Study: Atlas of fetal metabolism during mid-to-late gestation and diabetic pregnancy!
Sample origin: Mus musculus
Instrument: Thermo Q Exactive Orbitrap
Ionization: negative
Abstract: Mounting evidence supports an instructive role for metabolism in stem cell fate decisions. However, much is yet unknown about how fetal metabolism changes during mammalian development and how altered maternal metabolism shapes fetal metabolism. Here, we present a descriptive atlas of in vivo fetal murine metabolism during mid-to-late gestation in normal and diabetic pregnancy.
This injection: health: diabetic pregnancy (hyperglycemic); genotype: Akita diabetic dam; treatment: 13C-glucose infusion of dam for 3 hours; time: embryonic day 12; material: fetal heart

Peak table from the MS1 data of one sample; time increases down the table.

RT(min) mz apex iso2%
8.40 293.0111 2.5e4 -
8.40 294.9919 2.4e4 -
8.40 85.0027 2.2e4 -
8.40 192.9713 1.8e4 -
8.46 326.0369 5.9e4 -
8.46 327.0405 4.2e4 -
8.46 191.0480 4.2e4 -
8.46 405.0083 4.1e4 -
8.46 345.0088 4.0e4 -
8.46 789.1362 3.7e4 -
8.46 111.0182 3.3e4 -
8.46 243.0861 3.0e4 -
8.46 313.0025 2.5e4 -
8.46 170.0806 1.5e4 -
8.51 628.0532 2.5e5 16
8.51 258.0372 1.7e5 -
8.51 515.0527 1.4e5 -
8.51 207.0131 1.4e5 -
8.51 182.9542 1.4e5 -
8.51 192.0164 1.3e5 -
8.51 232.0090 1.2e5 -
8.51 533.0633 1.2e5 -
8.51 178.0333 8.1e4 -
8.51 817.1069 7.8e4 -
8.51 171.0396 7.7e4 -
8.51 448.1109 6.9e4 -
8.51 248.0398 6.0e4 -
8.51 839.0883 3.9e4 -
8.51 421.1141 3.9e4 -
8.51 222.0064 3.3e4 -
8.51 508.0579 3.1e4 -
8.51 328.0439 3.0e4 -
8.51 209.0631 2.0e4 -
8.51 221.1807 1.6e4 -
8.51 199.0962 1.5e4 -
8.51 188.0185 1.4e4 -
8.56 361.0161 1.9e5 -
8.56 175.0232 1.8e5 16
8.56 379.0265 1.6e5 -
8.56 99.0071 1.6e5 -
8.56 168.9891 1.6e5 -
8.56 120.0276 1.5e5 -
8.56 305.5421 9.3e4 -
8.56 260.9922 8.7e4 -
8.56 117.0316 5.7e4 -
8.56 364.0258 5.6e4 -
8.56 171.9990 5.4e4 -
8.56 616.1466 5.2e4 -
8.56 305.0401 4.4e4 -
8.56 184.9516 4.4e4 -
8.56 117.0133 4.4e4 -
8.56 184.9874 3.7e4 -
8.56 631.0629 2.9e4 -
8.56 259.9832 2.7e4 -
8.56 817.1583 2.6e4 -
8.56 115.0488 2.4e4 -
8.56 156.9415 1.8e4 -
8.62 73.0279 2.2e5 -
8.62 84.0075 1.9e5 -
8.62 149.0349 1.7e5 -
8.62 769.0718 9.4e4 -
8.62 112.0387 9.0e4 -
8.62 190.0165 6.6e4 -
8.62 273.0369 5.8e4 -
8.62 373.0276 3.7e4 -
8.62 150.0382 3.5e4 -
8.62 129.9914 2.7e4 -
8.62 280.0199 1.4e4 -
8.62 230.9848 1.4e4 -
8.67 398.1283 2.1e5 -
8.67 233.0765 8.1e4 -
8.67 351.0457 7.4e4 -
8.67 184.9664 6.5e4 -
8.67 464.0450 6.0e4 -
8.67 140.0146 3.4e4 -
8.67 182.9814 2.4e4 -
8.67 354.0191 2.4e4 -
8.67 279.0860 2.4e4 -
8.67 179.0333 1.8e4 -
8.72 122.0230 2.0e5 -
8.72 239.0329 1.5e5 -
8.72 539.1465 7.2e4 -
8.72 183.0283 5.9e4 -
8.72 260.0876 5.9e4 -
8.72 219.9766 5.5e4 -
8.72 323.0760 5.1e4 -
8.72 253.0488 4.6e4 -
8.72 179.9960 3.7e4 -
8.72 123.0183 3.4e4 -
8.72 241.9587 3.2e4 -
8.72 172.0235 3.1e4 -
8.72 182.8984 3.0e4 -
8.72 447.0934 2.2e4 -
8.72 240.0168 2.2e4 -
8.72 167.9956 1.9e4 -
8.72 280.0119 1.8e4 -
8.72 131.0243 1.7e4 -
8.72 265.1466 1.5e4 -
8.72 103.0131 1.2e4 -
8.77 422.0481 2.0e5 -
8.77 585.0486 1.1e5 -
8.77 563.0661 9.8e4 -
8.77 140.0056 9.5e4 -
8.77 120.0186 9.4e4 -
8.77 140.0158 9.2e4 -
8.77 295.0797 9.0e4 -
8.77 139.9932 8.6e4 -
8.77 704.0850 8.3e4 -
8.77 726.0671 5.9e4 -
8.77 141.0072 4.4e4 -
8.77 492.1159 4.4e4 -
8.77 140.0174 3.3e4 -
8.77 201.0503 3.2e4 -
8.77 485.2799 3.1e4 -
8.77 105.9342 2.9e4 -
8.77 350.0479 2.9e4 -
8.77 633.1344 2.9e4 -
8.77 464.0941 2.8e4 -
8.77 276.0822 2.4e4 -
8.77 302.9991 2.4e4 -
8.77 376.1165 2.1e4 -
8.83 351.0978 2.1e5 -
8.83 102.0261 2.0e5 -
8.83 219.0607 1.6e5 -
8.83 139.9912 1.1e5 -
8.83 208.0234 1.0e5 -
8.83 148.0226 9.7e4 -
8.83 140.0044 9.6e4 -
8.83 160.0233 9.3e4 -
8.83 466.0118 9.0e4 -
8.83 266.0869 8.9e4 -
8.83 340.9957 8.6e4 -
8.83 103.0295 7.1e4 -
8.83 237.9872 7.0e4 -
8.83 161.0073 6.4e4 -
8.83 177.0390 6.3e4 -
8.83 488.0561 5.8e4 -
8.83 407.1051 5.3e4 -
8.83 318.9764 4.7e4 -
8.83 318.9850 4.1e4 -
8.83 607.0310 4.0e4 -
8.83 232.0201 3.8e4 -
8.83 179.0083 3.5e4 -
8.83 164.0335 3.3e4 -
8.83 867.0858 3.1e4 -
8.83 138.9786 3.0e4 -
8.83 149.0260 2.9e4 -
8.83 748.0486 2.9e4 -
8.83 234.0274 2.6e4 -
8.83 249.0140 2.5e4 -
8.83 308.0135 2.4e4 -
8.83 341.0373 2.3e4 -
8.83 177.9659 2.2e4 -
8.83 464.0032 1.9e4 -
8.83 655.1168 1.9e4 -
8.83 163.0134 1.8e4 -
8.83 131.0697 1.8e4 -
8.83 140.0002 1.7e4 -
8.83 420.1068 1.3e4 -
8.88 274.1396 9.0e4 -
8.88 223.9926 8.8e4 -
8.88 180.0028 8.7e4 -
8.88 324.9932 6.9e4 -
8.88 622.0660 6.0e4 -
8.88 370.0291 5.5e4 -
8.88 195.9678 5.5e4 -
8.88 246.0717 4.8e4 -
8.88 514.0980 4.3e4 -
8.88 167.0082 4.3e4 -
8.88 263.9406 3.6e4 -
8.88 179.9900 3.2e4 -
8.88 295.9650 3.0e4 -
8.88 346.9750 2.9e4 -
8.88 224.0185 2.8e4 -
8.88 237.0390 2.7e4 -
8.88 340.9578 2.1e4 -
8.88 281.9512 1.9e4 -
8.88 246.0242 1.7e4 -
8.88 199.0538 1.5e4 -
8.88 145.1217 1.5e4 -
8.88 158.0805 1.4e4 -
8.88 163.0748 1.3e4 -
8.88 127.0384 1.3e4 -
8.93 138.0179 2.2e5 -
8.93 194.9953 1.8e5 -
8.93 136.0210 1.5e5 -
8.93 217.9875 1.1e5 -
8.93 201.9846 1.0e5 -
8.93 463.0613 6.7e4 -
8.93 130.9969 6.5e4 -
8.93 209.0190 6.2e4 -
8.93 260.1237 4.1e4 -
8.93 329.0538 2.9e4 -
8.93 167.0003 2.8e4 -
8.93 235.9605 2.7e4 -
8.93 210.9851 2.0e4 -
8.93 373.0797 2.0e4 -
8.93 334.0761 2.0e4 -
8.93 188.0913 1.3e4 -
8.99 336.0697 6.3e4 -
8.99 242.0503 4.1e4 -
8.99 205.0336 4.0e4 -
8.99 483.0740 3.0e4 -
8.99 267.9569 2.8e4 -
8.99 259.9693 2.7e4 -
8.99 406.0597 2.7e4 -
8.99 400.9876 2.1e4 -
8.99 313.0333 2.0e4 -
8.99 344.0246 1.8e4 -
9.05 387.1155 2.4e5 -
9.05 342.0552 1.7e5 -
9.05 132.9948 1.5e5 -
9.05 117.0084 1.3e5 -
9.05 400.0393 1.2e5 -
9.05 133.0278 1.1e5 -
9.05 283.0281 6.2e4 -
9.05 281.9351 6.0e4 -
9.05 334.1239 5.4e4 -
9.05 364.0374 5.4e4 -
9.05 132.9708 4.9e4 -
9.05 222.0604 4.3e4 -
9.05 361.0054 3.9e4 -
9.05 503.1591 3.9e4 -
9.05 610.1627 3.7e4 -
9.05 245.1016 3.3e4 -
9.05 349.1598 3.3e4 -
9.05 132.9993 3.3e4 -
9.05 134.0316 2.8e4 -
9.05 215.0312 2.8e4 -
9.05 317.0615 2.7e4 -
9.05 403.0493 2.3e4 -
9.05 189.0029 1.8e4 -
9.11 140.9157 2.4e5 -
9.11 359.1177 1.7e5 -
9.11 122.9052 1.1e5 -
9.11 364.0647 8.9e4 -
9.11 467.0320 7.9e4 -
9.11 321.0617 7.8e4 -
9.11 133.9988 7.4e4 -
9.11 422.0213 5.7e4 -
9.11 235.0120 4.7e4 -
9.11 105.0176 4.6e4 -
9.11 241.0291 4.6e4 -
9.11 296.0140 4.6e4 -
9.11 245.0265 4.6e4 -
9.11 277.0319 4.5e4 -
9.11 608.0515 4.5e4 -
9.11 185.0745 4.1e4 -
9.11 184.9512 4.0e4 -
9.11 228.0474 3.9e4 -
9.11 560.1370 3.8e4 -
9.11 219.0469 2.9e4 -
9.11 190.9709 2.9e4 -
9.11 299.0133 2.9e4 -
9.11 261.0367 2.8e4 -
9.11 219.0345 2.6e4 -
9.11 285.0186 2.4e4 -
9.11 336.9979 2.4e4 -
9.11 182.0645 2.4e4 -
9.11 328.0573 2.2e4 -
9.11 656.1375 1.7e4 -
9.11 125.0227 1.5e4 -
9.16 117.0086 2.3e5 -
9.16 133.0084 2.2e5 18
9.16 133.0178 2.1e5 -
9.16 133.0073 2.1e5 -
9.16 133.0304 1.8e5 -
9.16 71.0122 1.5e5 -
9.16 201.0364 1.3e5 -
9.16 236.9866 1.2e5 -
9.16 163.0231 1.1e5 -
9.16 132.9915 1.1e5 -
9.16 133.0326 1.0e5 -
9.16 263.0358 9.9e4 -
9.16 133.0225 8.6e4 -
9.16 118.0120 6.6e4 -
9.16 133.0021 6.4e4 -
9.16 133.0042 5.1e4 -
9.16 133.0210 5.0e4 -
9.16 235.9902 3.6e4 -
9.16 133.0349 3.4e4 -
9.16 176.0423 3.2e4 -
9.16 194.9873 2.9e4 -
9.16 72.9914 2.9e4 -
9.16 72.0155 2.8e4 -
9.16 166.0645 1.9e4 -
9.16 400.9451 1.7e4 -
9.16 121.0134 1.2e4 -
9.21 133.0534 1.3e5 -
9.21 133.0166 9.7e4 -
9.21 133.0194 8.7e4 -
9.21 154.9943 8.1e4 -
9.21 264.0381 6.6e4 -
9.21 183.0279 5.9e4 -
9.21 137.0230 5.0e4 -
9.21 281.0030 4.9e4 -
9.21 134.0106 4.8e4 -
9.21 165.0109 4.2e4 -
9.21 393.0419 4.0e4 -
9.21 82.0044 3.8e4 -
9.21 165.0424 3.5e4 -
9.21 205.0240 3.1e4 -
9.21 314.9638 3.1e4 -
9.21 519.0494 2.9e4 -
9.21 184.9338 2.9e4 -
9.21 378.0960 2.7e4 -
9.21 192.0497 2.5e4 -
9.21 211.0323 2.5e4 -
9.21 155.9978 2.3e4 -
9.21 482.0995 1.8e4 -
9.21 253.0851 1.6e4 -
9.21 167.0522 1.6e4 -
9.21 184.9250 1.2e4 -
9.27 293.0451 2.2e5 -
9.27 198.0028 9.7e4 -
9.27 294.0483 8.3e4 -
9.27 133.0246 5.5e4 -
9.27 295.0516 4.9e4 -
9.27 296.0549 4.5e4 -
9.27 229.0702 3.0e4 -
9.27 311.0134 2.9e4 -
9.27 162.0179 2.2e4 -
9.27 184.9419 1.3e4 -
9.33 168.9891 1.0e5 -
9.33 200.9847 8.9e4 -
9.33 146.0077 4.5e4 -
9.33 182.9455 4.2e4 -
9.33 135.0433 3.6e4 -
9.33 171.9988 3.5e4 -
9.33 406.0907 3.3e4 -
9.33 420.1064 2.0e4 -
9.33 276.9692 1.9e4 -
9.33 387.0079 1.7e4 -
9.38 289.1140 8.6e4 -
9.38 497.0523 4.2e4 -
9.38 377.0109 3.8e4 -
9.38 535.0343 2.6e4 -
9.38 414.0954 1.9e4 -
9.38 137.9800 1.9e4 -
9.38 321.0484 1.5e4 -
9.38 226.9948 1.5e4 -
9.38 213.1846 1.3e4 -
9.38 244.9693 1.0e4 -
9.43 258.9766 2.6e5 -
9.43 228.9951 2.3e5 -
9.43 415.0347 1.7e5 -
9.43 570.0612 1.6e5 -
9.43 282.0190 1.2e5 -
9.43 128.9836 8.6e4 -
9.43 423.0202 6.6e4 -
9.43 157.0100 5.6e4 -
9.43 182.9951 5.1e4 -
9.43 307.1496 4.6e4 -
9.43 283.5240 4.2e4 -
9.43 166.0497 3.8e4 -
9.43 589.0333 3.8e4 -
9.43 437.0164 3.6e4 -
9.43 326.9716 3.1e4 -
9.43 310.9869 3.1e4 -
9.43 418.1007 3.0e4 -
9.43 772.2154 2.9e4 -
9.43 290.1175 2.9e4 -
9.43 190.9501 2.4e4 -
9.43 280.9583 2.1e4 -
9.43 335.9991 2.1e4 -
9.43 313.1699 2.1e4 -
9.43 370.0139 2.0e4 -
9.43 268.9880 1.9e4 -
9.43 139.0416 1.3e4 -
9.43 304.9901 1.2e4 -
9.43 282.2789 1.0e4 -
9.49 587.0271 1.2e5 -
9.49 425.0786 1.1e5 -
9.49 152.9845 9.8e4 -
9.49 135.0227 5.4e4 -
9.49 285.0291 4.9e4 -
9.49 593.0469 4.3e4 -
9.49 391.0249 4.0e4 -
9.49 364.0804 3.8e4 -
9.49 283.0222 3.7e4 -
9.49 590.0370 3.5e4 -
9.49 135.0324 3.3e4 -
9.49 182.9758 3.2e4 -
9.49 609.0087 2.9e4 -
9.49 440.0823 2.6e4 -
9.49 591.0402 2.5e4 -
9.49 335.1558 2.4e4 -
9.49 135.0700 2.3e4 -
9.49 206.9874 2.2e4 -
9.49 183.9998 2.1e4 -
9.49 284.9529 1.8e4 -
9.49 171.1204 1.1e4 -
9.54 139.0132 2.0e5 -
9.54 152.0005 1.6e5 -
9.54 183.0027 1.3e5 -
9.54 178.9017 6.5e4 -
9.54 217.9723 5.5e4 -
9.54 665.2114 4.4e4 -
9.54 176.0183 3.7e4 -
9.54 250.9772 3.3e4 -
